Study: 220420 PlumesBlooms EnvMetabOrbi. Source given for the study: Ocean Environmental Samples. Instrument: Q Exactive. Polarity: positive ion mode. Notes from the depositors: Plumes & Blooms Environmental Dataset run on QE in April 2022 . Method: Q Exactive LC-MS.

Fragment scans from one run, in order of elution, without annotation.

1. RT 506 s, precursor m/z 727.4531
mz = [727.4537, 709.4424, 156.1017, 81.0701, 225.1965, 202.1171, 140.9010, 180.8907, 121.1018, 317.3071, 149.9487, 76.0690];
intensity = [999, 141, 140, 61, 59, 54, 54, 53, 51, 48, 47, 40];

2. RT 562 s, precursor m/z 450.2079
mz = [397.1595, 131.0857, 415.1690, 91.0543, 169.1011, 119.0856, 145.1013, 105.0700, 107.0856, 79.0545, 133.1013, 95.0493, 93.0699, 341.1342, 109.0647, 157.1015, 143.0856, 95.0856, 145.0653, 149.0959, 171.1168, 97.0650];
intensity = [999, 962, 941, 759, 741, 730, 659, 607, 580, 570, 568, 567, 559, 556, 481, 476, 463, 421, 420, 412, 412, 409];

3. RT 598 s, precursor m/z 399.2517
mz = [365.2305, 253.1414, 299.0470];
intensity = [999, 179, 11];
